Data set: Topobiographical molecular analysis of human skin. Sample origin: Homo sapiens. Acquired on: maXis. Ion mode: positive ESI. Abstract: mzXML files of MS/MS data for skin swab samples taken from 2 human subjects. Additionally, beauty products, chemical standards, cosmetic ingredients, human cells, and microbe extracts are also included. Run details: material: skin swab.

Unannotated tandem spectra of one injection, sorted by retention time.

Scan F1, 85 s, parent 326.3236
Mz = [103.075, 109.100, 111.117, 215.201, 267.268, 268.272, 285.279, 286.281, 303.290, 304.292]
RelativeIntensity = [6, 4, 4, 4, 20, 5, 100, 25, 32, 8]

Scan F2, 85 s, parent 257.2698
Mz = [103.076, 111.079, 117.091, 121.100, 123.116, 125.096, 135.117, 139.113, 173.156, 187.169]
RelativeIntensity = [100, 34, 69, 50, 31, 53, 41, 49, 40, 44]

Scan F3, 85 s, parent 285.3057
Mz = [97.101, 103.075, 111.122, 117.091, 125.096, 125.129, 187.169, 195.177, 215.199, 247.237]
RelativeIntensity = [81, 100, 49, 44, 43, 45, 56, 52, 52, 54]

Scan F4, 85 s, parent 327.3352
Mz = [123.116, 267.267, 285.279, 286.282, 303.289, 304.289, 317.300]
RelativeIntensity = [4, 17, 100, 26, 32, 11, 4]

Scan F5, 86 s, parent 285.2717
Mz = [103.076, 123.116, 125.097, 126.101, 131.107, 153.126, 159.135, 201.188, 243.229, 248.252]
RelativeIntensity = [100, 47, 79, 41, 57, 61, 58, 42, 44, 51]

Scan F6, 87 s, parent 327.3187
Mz = [103.076, 109.100, 111.117, 173.153, 267.267, 285.279, 286.281, 287.288, 303.289, 304.292]
RelativeIntensity = [5, 7, 5, 5, 14, 100, 20, 6, 22, 8]

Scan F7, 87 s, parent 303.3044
Mz = [111.118, 117.093, 153.127, 167.148, 201.179, 260.261, 281.881, 285.279, 286.283, 287.288]
RelativeIntensity = [6, 6, 6, 6, 9, 5, 5, 100, 30, 8]

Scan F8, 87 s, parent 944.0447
Mz = [447.149, 658.005, 667.428, 802.481, 865.087]
RelativeIntensity = [86, 86, 86, 100, 64]

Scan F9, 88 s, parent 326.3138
Mz = [95.085, 97.101, 109.099, 151.146, 230.220, 267.268, 285.279, 286.281, 303.289, 304.290]
RelativeIntensity = [8, 6, 6, 6, 5, 19, 100, 25, 28, 6]

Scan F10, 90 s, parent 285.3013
Mz = [95.085, 109.101, 111.114, 117.091, 121.102, 125.096, 135.113, 139.113, 202.191, 215.203]
RelativeIntensity = [68, 61, 62, 100, 71, 89, 70, 95, 77, 100]

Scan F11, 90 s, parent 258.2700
Mz = [103.075, 117.095, 121.104, 125.095, 131.104, 139.110, 163.150, 173.150, 181.159, 191.162]
RelativeIntensity = [100, 39, 33, 49, 58, 55, 38, 33, 30, 33]

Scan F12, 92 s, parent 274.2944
Mz = [101.060, 103.075, 117.090, 153.127, 158.959, 167.140, 194.159, 217.048, 257.248, 258.250]
RelativeIntensity = [5, 5, 6, 6, 6, 5, 6, 6, 100, 17]

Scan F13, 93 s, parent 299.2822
Mz = [103.075, 109.103, 163.137, 187.169, 221.228, 239.236, 257.247, 258.250, 275.256, 276.264]
RelativeIntensity = [6, 14, 4, 5, 5, 19, 100, 24, 36, 8]

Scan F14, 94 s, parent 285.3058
Mz = [103.075, 107.085, 111.118, 125.096, 139.109, 159.138, 187.170, 201.185, 247.243, 265.254]
RelativeIntensity = [100, 50, 51, 49, 61, 50, 74, 92, 55, 73]

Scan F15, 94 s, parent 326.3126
Mz = [109.101, 151.147, 249.257, 265.253, 267.269, 268.270, 285.279, 286.282, 303.289]
RelativeIntensity = [13, 5, 6, 5, 16, 6, 100, 14, 27]

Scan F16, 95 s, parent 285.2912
Mz = [103.076, 117.092, 139.112, 159.136, 167.142, 173.151, 177.161, 187.169, 191.184, 247.243]
RelativeIntensity = [93, 100, 51, 55, 48, 53, 84, 61, 54, 55]

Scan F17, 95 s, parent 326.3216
Mz = [95.085, 109.100, 117.089, 137.131, 215.198, 267.266, 285.279, 286.283, 303.289, 304.289]
RelativeIntensity = [5, 7, 5, 5, 7, 20, 100, 24, 32, 7]

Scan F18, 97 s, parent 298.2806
Mz = [103.075, 109.101, 137.133, 239.237, 257.247, 258.253, 275.257]
RelativeIntensity = [9, 4, 8, 17, 100, 16, 20]

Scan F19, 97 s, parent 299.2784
Mz = [239.235, 240.242, 257.247, 258.252, 259.254, 275.257, 276.259]
RelativeIntensity = [12, 4, 100, 17, 5, 19, 6]

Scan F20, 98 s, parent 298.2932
Mz = [95.085, 103.076, 109.101, 117.090, 239.237, 257.247, 258.252, 259.254, 275.256, 276.262]
RelativeIntensity = [5, 4, 10, 8, 14, 100, 16, 6, 32, 9]

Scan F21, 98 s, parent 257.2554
Mz = [103.075, 117.091, 125.095, 135.117, 139.111, 145.122, 149.133, 173.152, 174.157, 219.207]
RelativeIntensity = [100, 52, 38, 34, 42, 34, 30, 29, 29, 30]

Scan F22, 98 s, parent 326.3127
Mz = [95.085, 117.091, 127.151, 137.131, 247.242, 267.268, 285.280, 286.282, 303.289, 304.294]
RelativeIntensity = [6, 4, 5, 6, 5, 17, 100, 22, 21, 6]

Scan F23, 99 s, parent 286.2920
Mz = [101.061, 103.076, 117.091, 121.101, 131.109, 145.122, 163.151, 201.182, 215.199, 229.216]
RelativeIntensity = [41, 44, 100, 65, 39, 58, 40, 94, 71, 59]

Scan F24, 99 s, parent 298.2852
Mz = [109.102, 239.237, 257.247, 258.252, 275.258, 276.262]
RelativeIntensity = [7, 12, 100, 20, 23, 8]

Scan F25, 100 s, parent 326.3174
Mz = [97.100, 103.074, 111.119, 123.116, 267.268, 285.279, 286.281, 303.288, 304.292]
RelativeIntensity = [5, 5, 6, 5, 14, 100, 20, 26, 7]

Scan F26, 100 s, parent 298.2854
Mz = [103.077, 109.102, 239.237, 257.247, 258.250, 275.258, 276.261]
RelativeIntensity = [5, 5, 12, 100, 16, 25, 5]

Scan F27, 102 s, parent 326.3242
Mz = [267.268, 285.278, 286.281, 303.289, 304.291]
RelativeIntensity = [11, 100, 21, 21, 7]

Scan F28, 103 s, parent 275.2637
Mz = [103.074, 149.133, 165.998, 199.160, 201.186, 213.928, 236.942, 250.020, 257.247, 258.250]
RelativeIntensity = [8, 8, 8, 7, 8, 7, 8, 8, 100, 27]

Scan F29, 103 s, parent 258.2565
Mz = [103.075, 104.076, 109.100, 117.091, 125.098, 131.106, 149.131, 153.126, 177.163, 201.184]
RelativeIntensity = [100, 50, 62, 65, 74, 55, 46, 41, 49, 54]

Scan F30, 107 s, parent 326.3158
Mz = [141.164, 149.136, 163.152, 193.200, 205.199, 267.268, 285.279, 286.281, 303.291, 304.291]
RelativeIntensity = [6, 5, 5, 6, 5, 24, 100, 26, 27, 10]

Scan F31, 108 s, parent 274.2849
Mz = [89.058, 117.096, 125.105, 132.087, 139.105, 200.014, 203.922, 234.984, 257.247, 258.251]
RelativeIntensity = [8, 8, 7, 7, 12, 7, 7, 7, 100, 16]

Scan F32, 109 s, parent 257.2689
Mz = [103.076, 104.078, 117.089, 139.112, 145.122, 159.140, 164.151, 173.156, 181.157, 187.169]
RelativeIntensity = [100, 46, 55, 60, 70, 76, 60, 75, 45, 65]

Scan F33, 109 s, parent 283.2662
Mz = [103.075, 117.091, 125.096, 135.119, 139.113, 149.133, 157.124, 177.166, 229.217, 247.244]
RelativeIntensity = [100, 64, 51, 53, 60, 43, 41, 46, 53, 41]

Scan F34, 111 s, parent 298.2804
Mz = [103.074, 109.101, 123.116, 137.133, 167.142, 239.235, 257.248, 258.250, 275.258, 276.263]
RelativeIntensity = [5, 7, 5, 5, 4, 15, 100, 18, 34, 5]

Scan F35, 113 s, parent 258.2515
Mz = [103.075, 111.081, 112.122, 125.098, 135.115, 145.122, 187.168, 219.206, 237.219, 258.250]
RelativeIntensity = [100, 43, 40, 42, 78, 41, 51, 40, 43, 81]

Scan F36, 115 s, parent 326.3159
Mz = [109.100, 137.132, 267.268, 268.268, 285.279, 286.281, 287.284, 303.289, 304.290, 317.306]
RelativeIntensity = [5, 4, 13, 4, 100, 17, 4, 27, 6, 4]

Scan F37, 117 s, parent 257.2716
Mz = [103.075, 117.092, 121.099, 135.118, 139.112, 145.123, 149.131, 173.152, 187.169, 237.221]
RelativeIntensity = [100, 98, 38, 34, 45, 87, 60, 32, 46, 54]

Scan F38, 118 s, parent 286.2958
Mz = [103.075, 121.103, 125.096, 135.117, 139.113, 149.130, 153.127, 159.133, 187.168, 229.218]
RelativeIntensity = [79, 100, 50, 53, 50, 75, 57, 54, 93, 79]

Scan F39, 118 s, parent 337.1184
Mz = [144.030, 192.078, 228.161, 231.020, 231.096, 257.248, 275.277, 289.282, 295.100]
RelativeIntensity = [88, 100, 92, 92, 88, 75, 83, 96, 79]

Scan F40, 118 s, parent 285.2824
Mz = [95.085, 97.064, 107.086, 117.092, 149.133, 171.137, 173.151, 187.170, 201.186, 285.279]
RelativeIntensity = [14, 11, 13, 11, 13, 10, 11, 15, 15, 100]

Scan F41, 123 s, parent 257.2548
Mz = [103.075, 111.079, 117.090, 123.114, 131.107, 145.121, 153.125, 157.124, 173.154, 201.185]
RelativeIntensity = [100, 44, 48, 27, 39, 25, 41, 27, 31, 30]

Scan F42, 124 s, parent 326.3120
Mz = [109.103, 141.170, 249.258, 265.249, 267.268, 268.272, 285.279, 286.283, 303.289, 304.293]
RelativeIntensity = [5, 4, 5, 4, 8, 6, 100, 20, 21, 8]

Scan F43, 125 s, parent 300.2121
Mz = [123.121, 137.060, 137.134, 239.236, 240.239, 257.247, 258.250, 275.256, 276.258, 285.280]
RelativeIntensity = [4, 6, 6, 45, 14, 100, 23, 35, 10, 11]

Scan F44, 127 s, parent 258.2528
Mz = [103.075, 111.080, 125.094, 149.134, 173.153, 202.191, 237.214, 239.231, 243.157, 258.251]
RelativeIntensity = [14, 9, 10, 6, 10, 7, 6, 6, 6, 100]

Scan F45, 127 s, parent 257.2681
Mz = [103.074, 107.084, 123.117, 139.113, 145.125, 163.075, 168.146, 187.168, 201.182, 237.221]
RelativeIntensity = [100, 46, 35, 34, 47, 33, 34, 53, 52, 52]

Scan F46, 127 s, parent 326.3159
Mz = [123.116, 167.178, 177.158, 209.188, 265.255, 267.268, 285.278, 286.280, 287.289, 303.289]
RelativeIntensity = [5, 5, 5, 5, 7, 9, 100, 16, 6, 30]

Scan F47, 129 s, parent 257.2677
Mz = [103.074, 109.100, 117.089, 125.097, 131.107, 139.111, 149.131, 159.139, 173.155, 187.166]
RelativeIntensity = [84, 72, 100, 76, 86, 82, 82, 80, 84, 78]

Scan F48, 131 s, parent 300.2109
Mz = [95.086, 109.100, 133.086, 239.236, 240.242, 257.248, 258.250, 275.258, 276.262, 283.175]
RelativeIntensity = [7, 7, 13, 20, 9, 100, 24, 33, 9, 12]

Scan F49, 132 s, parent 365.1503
Mz = [91.057, 120.080, 163.078, 167.068, 182.078, 207.114, 252.238, 316.694, 327.311, 363.241]
RelativeIntensity = [41, 45, 45, 100, 53, 43, 45, 45, 45, 67]

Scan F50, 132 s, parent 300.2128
Mz = [103.075, 137.061, 137.129, 239.235, 240.238, 257.247, 258.250, 275.257, 276.261, 285.277]
RelativeIntensity = [8, 18, 7, 22, 8, 100, 35, 28, 10, 12]

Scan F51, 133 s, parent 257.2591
Mz = [97.063, 103.076, 109.100, 111.084, 117.090, 135.117, 145.123, 153.127, 163.147, 187.173]
RelativeIntensity = [37, 100, 32, 46, 77, 43, 45, 68, 32, 44]

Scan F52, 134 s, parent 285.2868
Mz = [103.075, 111.116, 135.119, 139.116, 149.130, 163.149, 167.143, 173.153, 265.255, 283.150]
RelativeIntensity = [86, 84, 72, 56, 89, 56, 55, 55, 100, 82]

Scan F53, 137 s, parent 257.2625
Mz = [103.076, 109.102, 117.092, 121.099, 125.093, 131.107, 139.112, 173.152, 187.169, 219.212]
RelativeIntensity = [79, 50, 100, 49, 45, 52, 39, 41, 72, 53]

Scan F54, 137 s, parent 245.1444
Mz = [101.058, 123.076, 132.099, 135.124, 141.089, 175.108, 197.126, 207.145, 211.168, 212.131]
RelativeIntensity = [57, 57, 75, 60, 60, 65, 70, 100, 63, 60]

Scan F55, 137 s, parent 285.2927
Mz = [103.076, 121.099, 135.114, 145.124, 153.126, 159.135, 163.146, 187.170, 243.227, 247.230]
RelativeIntensity = [100, 54, 43, 53, 34, 35, 35, 52, 33, 42]

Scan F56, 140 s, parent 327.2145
Mz = [97.100, 125.096, 133.088, 151.151, 158.090, 255.990, 267.266, 285.278, 286.281, 303.287]
RelativeIntensity = [6, 5, 9, 5, 5, 5, 20, 100, 24, 10]

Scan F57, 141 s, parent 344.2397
Mz = [105.032, 133.086, 163.076, 164.079, 177.113, 209.125, 283.169, 325.092, 327.201, 328.204]
RelativeIntensity = [41, 37, 61, 20, 46, 12, 13, 13, 100, 20]

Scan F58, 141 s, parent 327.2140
Mz = [163.152, 266.254, 267.270, 281.143, 285.279, 286.279, 287.284, 292.085, 303.288, 304.292]
RelativeIntensity = [6, 6, 18, 5, 100, 15, 8, 5, 30, 12]

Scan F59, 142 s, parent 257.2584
Mz = [103.073, 109.101, 117.093, 135.116, 139.112, 145.125, 153.123, 163.148, 167.143, 233.213]
RelativeIntensity = [100, 52, 65, 42, 47, 53, 77, 53, 47, 44]

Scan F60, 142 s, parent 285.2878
Mz = [103.076, 117.091, 121.098, 123.118, 139.112, 173.153, 177.163, 181.160, 247.244, 283.151]
RelativeIntensity = [53, 46, 44, 42, 51, 46, 37, 51, 48, 100]

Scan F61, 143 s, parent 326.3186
Mz = [109.100, 110.104, 123.114, 177.164, 267.268, 268.274, 285.278, 286.282, 303.288, 304.292]
RelativeIntensity = [7, 7, 9, 7, 19, 8, 100, 14, 34, 11]

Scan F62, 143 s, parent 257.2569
Mz = [93.070, 103.075, 139.111, 149.130, 159.136, 165.090, 201.186, 207.132, 215.202, 219.211]
RelativeIntensity = [35, 100, 72, 35, 37, 38, 51, 35, 42, 86]

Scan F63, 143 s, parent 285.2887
Mz = [103.073, 135.115, 149.131, 163.148, 167.070, 191.178, 192.180, 213.085, 247.243, 283.146]
RelativeIntensity = [51, 50, 43, 47, 43, 49, 40, 42, 51, 100]

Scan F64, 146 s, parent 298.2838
Mz = [117.093, 123.116, 181.062, 234.137, 239.237, 240.240, 257.247, 258.253, 275.259, 276.261]
RelativeIntensity = [6, 6, 4, 4, 18, 5, 100, 21, 17, 7]

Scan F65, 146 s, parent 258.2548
Mz = [97.059, 97.101, 117.095, 121.101, 125.096, 139.113, 167.142, 173.155, 187.170, 201.179]
RelativeIntensity = [40, 42, 41, 45, 48, 100, 45, 47, 58, 49]

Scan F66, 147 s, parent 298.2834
Mz = [95.087, 121.101, 137.131, 149.124, 220.199, 239.241, 240.233, 257.247, 258.251, 275.256]
RelativeIntensity = [9, 5, 6, 5, 5, 21, 5, 100, 11, 24]

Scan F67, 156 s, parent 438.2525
Mz = [100.928, 182.101, 221.064, 224.054, 235.106, 251.134, 253.104, 272.152, 402.681, 404.822]
RelativeIntensity = [79, 76, 69, 100, 69, 83, 69, 72, 100, 76]

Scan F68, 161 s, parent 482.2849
Mz = [137.061, 137.133, 181.047, 205.085, 225.105, 239.095, 267.158, 285.279, 315.125, 321.150]
RelativeIntensity = [56, 58, 100, 58, 56, 58, 79, 56, 79, 77]

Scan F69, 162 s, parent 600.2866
Mz = [143.006, 205.088, 233.121, 249.111, 250.113, 251.125, 263.103, 265.103, 267.121, 268.129]
RelativeIntensity = [8, 12, 10, 100, 17, 21, 7, 7, 69, 16]

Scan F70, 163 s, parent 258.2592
Mz = [97.103, 103.074, 117.090, 131.108, 135.119, 159.136, 172.020, 173.152, 191.164, 207.139]
RelativeIntensity = [45, 86, 93, 93, 47, 69, 45, 53, 49, 100]

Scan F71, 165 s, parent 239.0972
Mz = [95.085, 120.083, 123.118, 137.131, 147.079, 159.111, 163.081, 192.102, 211.050, 237.100]
RelativeIntensity = [100, 59, 39, 49, 41, 41, 44, 44, 41, 61]

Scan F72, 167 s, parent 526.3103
Mz = [153.053, 163.073, 223.132, 228.104, 267.160, 312.084, 313.677, 365.131, 463.216, 523.193]
RelativeIntensity = [35, 39, 37, 37, 100, 42, 37, 51, 44, 63]

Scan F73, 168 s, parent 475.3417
Mz = [123.085, 125.056, 135.028, 235.093, 265.127, 317.077, 320.097, 395.120, 452.457, 473.199]
RelativeIntensity = [77, 81, 94, 100, 74, 77, 94, 84, 87, 81]

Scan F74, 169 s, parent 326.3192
Mz = [123.119, 139.111, 163.146, 219.197, 267.269, 285.277, 286.283, 303.290, 304.290, 317.306]
RelativeIntensity = [9, 9, 9, 9, 21, 100, 17, 22, 8, 9]

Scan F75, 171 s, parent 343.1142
Mz = [97.028, 105.032, 123.044, 137.062, 163.075, 181.050, 182.053, 199.058, 325.090, 326.090]
RelativeIntensity = [8, 22, 6, 8, 21, 100, 11, 15, 20, 7]

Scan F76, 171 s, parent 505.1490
Mz = [113.057, 122.059, 147.045, 161.058, 181.045, 192.078, 269.049, 316.069, 410.168, 503.322]
RelativeIntensity = [65, 65, 74, 74, 68, 71, 68, 100, 74, 71]

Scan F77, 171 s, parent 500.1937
Mz = [153.057, 171.066, 181.049, 182.054, 199.060, 231.066, 301.094, 325.097, 337.108, 343.103]
RelativeIntensity = [16, 14, 100, 17, 23, 15, 14, 13, 23, 28]

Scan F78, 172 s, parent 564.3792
Mz = [133.087, 221.137, 265.165, 267.158, 291.125, 353.228, 459.282, 547.330, 548.330, 556.876]
RelativeIntensity = [14, 12, 20, 21, 11, 11, 11, 100, 42, 13]

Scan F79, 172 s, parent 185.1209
Mz = [93.074, 99.069, 109.098, 119.079, 119.953, 123.083, 123.121, 151.072, 176.020, 183.103]
RelativeIntensity = [28, 27, 27, 28, 28, 30, 43, 100, 29, 38]

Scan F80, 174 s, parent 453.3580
Mz = [100.110, 117.090, 142.092, 177.098, 182.154, 209.162, 222.109, 249.078, 296.150, 435.338]
RelativeIntensity = [100, 71, 65, 65, 68, 100, 71, 74, 65, 79]

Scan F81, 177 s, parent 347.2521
Mz = [105.072, 122.061, 137.063, 161.061, 185.115, 186.118, 205.170, 275.198, 328.172, 333.121]
RelativeIntensity = [8, 7, 24, 7, 100, 18, 8, 8, 7, 8]

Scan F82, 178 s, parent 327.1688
Mz = [113.097, 137.061, 139.108, 249.259, 267.269, 285.278, 286.280, 303.292, 304.291, 317.311]
RelativeIntensity = [8, 11, 9, 12, 27, 100, 37, 29, 11, 10]

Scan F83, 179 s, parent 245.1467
Mz = [125.097, 151.116, 153.091, 155.104, 171.100, 172.102, 189.114, 207.103, 227.128, 237.110]
RelativeIntensity = [100, 15, 36, 23, 75, 23, 48, 24, 49, 15]

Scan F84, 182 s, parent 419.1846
Mz = [115.055, 167.071, 173.060, 190.063, 205.086, 217.087, 235.097, 265.106, 383.153, 401.161]
RelativeIntensity = [41, 25, 32, 47, 100, 48, 32, 35, 37, 25]

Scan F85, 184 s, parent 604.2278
Mz = [167.073, 209.080, 227.058, 235.093, 245.069, 263.083, 265.106, 401.159, 415.165, 416.164]
RelativeIntensity = [49, 46, 75, 47, 59, 87, 91, 100, 96, 56]

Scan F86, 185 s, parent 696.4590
Mz = [177.113, 263.091, 293.119, 365.188, 635.380, 655.854, 657.372, 679.407, 680.416, 681.406]
RelativeIntensity = [38, 32, 32, 38, 37, 35, 37, 72, 100, 44]

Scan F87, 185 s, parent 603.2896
Mz = [221.132, 227.062, 245.070, 246.075, 263.082, 395.202, 413.265, 415.165, 416.165, 433.171]
RelativeIntensity = [8, 23, 20, 13, 25, 10, 19, 100, 26, 8]

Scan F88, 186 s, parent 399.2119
Mz = [103.050, 120.034, 211.094, 212.100, 219.129, 247.164, 294.179, 307.114, 347.057, 393.212]
RelativeIntensity = [9, 10, 100, 13, 11, 11, 9, 11, 9, 10]

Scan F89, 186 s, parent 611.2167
Mz = [129.053, 153.019, 233.073, 281.070, 303.086, 304.090, 307.149, 345.094, 465.136, 609.183]
RelativeIntensity = [30, 35, 25, 17, 100, 34, 12, 16, 27, 15]

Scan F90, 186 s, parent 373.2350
Mz = [109.101, 119.086, 133.099, 135.117, 152.154, 175.148, 191.140, 193.157, 211.170, 212.174]
RelativeIntensity = [12, 12, 13, 35, 10, 12, 19, 47, 100, 11]

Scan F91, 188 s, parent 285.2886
Mz = [96.051, 113.097, 117.092, 125.105, 139.116, 145.123, 163.146, 184.167, 210.063, 219.195]
RelativeIntensity = [41, 41, 43, 48, 97, 73, 41, 100, 40, 41]

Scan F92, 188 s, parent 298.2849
Mz = [95.083, 103.076, 133.066, 201.186, 221.230, 239.237, 257.248, 258.250, 275.259, 276.259]
RelativeIntensity = [8, 9, 7, 7, 8, 9, 100, 36, 27, 10]

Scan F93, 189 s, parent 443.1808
Mz = [133.025, 175.058, 195.126, 209.156, 233.078, 234.080, 287.129, 289.086, 357.185, 368.261]
RelativeIntensity = [8, 9, 9, 9, 100, 12, 8, 8, 8, 9]

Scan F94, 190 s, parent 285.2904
Mz = [103.076, 117.090, 125.096, 149.133, 184.169, 191.178, 201.187, 215.201, 247.243, 251.118]
RelativeIntensity = [96, 88, 40, 45, 100, 51, 62, 80, 36, 42]

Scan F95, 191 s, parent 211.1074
Mz = [105.033, 106.034, 138.059, 141.096, 149.060, 150.063, 163.111, 191.108, 201.092, 209.109]
RelativeIntensity = [39, 5, 6, 6, 100, 9, 6, 10, 6, 6]

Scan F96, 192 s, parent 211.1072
Mz = [104.856, 105.033, 106.036, 118.081, 121.062, 135.115, 147.970, 149.059, 150.066, 193.125]
RelativeIntensity = [5, 54, 10, 5, 5, 5, 5, 100, 8, 6]

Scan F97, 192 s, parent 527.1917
Mz = [119.116, 181.050, 182.056, 185.083, 199.060, 250.023, 325.090, 343.105, 344.105, 451.489]
RelativeIntensity = [9, 100, 10, 29, 14, 10, 20, 44, 9, 9]

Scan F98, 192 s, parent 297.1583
Mz = [103.073, 131.106, 133.063, 165.161, 235.093, 239.234, 257.247, 258.252, 275.257, 276.259]
RelativeIntensity = [8, 11, 13, 8, 9, 10, 100, 15, 40, 19]

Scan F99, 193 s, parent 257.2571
Mz = [95.085, 103.075, 111.077, 117.091, 121.100, 131.105, 135.115, 145.123, 159.140, 201.180]
RelativeIntensity = [59, 100, 64, 59, 70, 75, 67, 61, 69, 80]

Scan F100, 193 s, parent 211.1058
Mz = [105.034, 106.037, 149.059, 150.063, 173.097, 191.105]
RelativeIntensity = [32, 19, 100, 12, 5, 8]
